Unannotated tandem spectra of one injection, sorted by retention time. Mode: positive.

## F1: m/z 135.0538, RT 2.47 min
(88.967, 0.248) | (127.054, 0.333)
(135.056, 1.000)

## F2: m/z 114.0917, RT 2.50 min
(86.064, 0.278) | (114.090, 1.000)

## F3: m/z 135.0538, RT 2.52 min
(76.073, 0.089) | (85.989, 0.028)
(113.038, 0.085) | (125.831, 0.053)
(128.022, 0.112) | (135.052, 1.000)

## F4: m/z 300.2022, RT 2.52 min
(150.110, 0.134) | (159.006, 0.207)
(171.123, 0.276) | (187.057, 0.233)
(189.125, 0.198) | (193.142, 0.293)
(199.147, 0.168) | (202.105, 0.190)
(219.158, 0.203) | (220.145, 0.181)
(229.072, 0.185) | (245.154, 0.164)
(250.153, 0.203) | (257.249, 0.134)
(265.101, 0.172) | (268.072, 0.190)
(279.038, 0.172) | (300.199, 1.000)

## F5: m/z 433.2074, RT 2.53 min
(164.072, 0.178) | (166.088, 0.320)
(178.082, 0.120) | (211.069, 0.218)
(231.051, 0.116) | (257.073, 0.218)
(282.926, 0.187) | (284.128, 0.222)
(343.192, 0.151) | (349.243, 0.133)
(358.213, 0.142) | (369.736, 0.191)
(369.877, 0.191) | (393.172, 0.253)
(407.477, 0.249) | (426.947, 0.151)
(431.190, 0.187) | (433.208, 1.000)

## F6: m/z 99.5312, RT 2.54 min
(79.017, 1.000) | (88.022, 0.443)
(97.038, 0.295)

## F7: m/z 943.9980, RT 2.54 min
(291.093, 0.140) | (299.125, 0.228)
(449.026, 0.158) | (576.760, 0.144)
(604.854, 0.144) | (703.770, 0.200)
(709.745, 0.158) | (734.467, 0.140)
(759.482, 0.177) | (762.983, 0.172)
(767.659, 0.149) | (844.952, 0.209)
(851.723, 0.140) | (865.348, 0.214)
(894.932, 0.167) | (896.664, 0.177)
(902.008, 0.144) | (943.998, 1.000)

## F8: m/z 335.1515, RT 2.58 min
(110.933, 0.100) | (115.083, 0.073)
(204.225, 0.089) | (230.048, 0.095)
(242.920, 0.085) | (247.912, 0.100)
(254.919, 0.067) | (260.891, 0.071)
(270.098, 0.091) | (279.168, 0.116)
(290.113, 0.095) | (309.908, 0.140)
(317.139, 0.107) | (331.807, 0.082)
(333.155, 0.075) | (333.204, 0.064)
(333.236, 0.064) | (335.149, 1.000)

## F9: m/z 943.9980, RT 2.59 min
(291.091, 0.254) | (353.145, 0.155)
(383.258, 0.164) | (563.888, 0.134)
(587.200, 0.168) | (626.927, 0.172)
(658.575, 0.129) | (681.831, 0.233)
(738.916, 0.168) | (743.789, 0.112)
(771.627, 0.147) | (812.717, 0.112)
(880.940, 0.164) | (903.909, 0.190)
(922.039, 0.159) | (940.642, 0.129)
(940.953, 0.203) | (943.986, 1.000)

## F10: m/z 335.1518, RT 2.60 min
(120.086, 0.198) | (201.128, 0.182)
(211.844, 0.135) | (235.120, 0.156)
(264.062, 0.078) | (277.221, 0.297)
(279.803, 0.031) | (286.904, 0.193)
(296.863, 0.109) | (312.898, 0.203)
(317.138, 0.359) | (333.156, 0.229)
(333.197, 0.073) | (335.150, 1.000)

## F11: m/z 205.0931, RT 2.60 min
(155.976, 0.245) | (182.040, 0.260)
(183.080, 0.290) | (205.092, 1.000)

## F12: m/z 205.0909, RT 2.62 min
(87.043, 0.478) | (134.014, 0.389)
(149.055, 0.327) | (158.012, 0.345)
(174.975, 0.416) | (178.114, 0.363)
(185.144, 0.549) | (186.976, 0.566)
(189.081, 0.319) | (200.998, 0.301)
(205.089, 1.000)

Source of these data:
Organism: Homo sapiens
Mass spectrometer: maXis
Extract: ethanol-water (1:1)
Material: hand skin swab
Clinical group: healthy
Method: C18 reverse phase, ESI positive, maXis
Title: Trace detection of skin molecules on objects Volunteers 1-11 MS/MS Data
MassIVE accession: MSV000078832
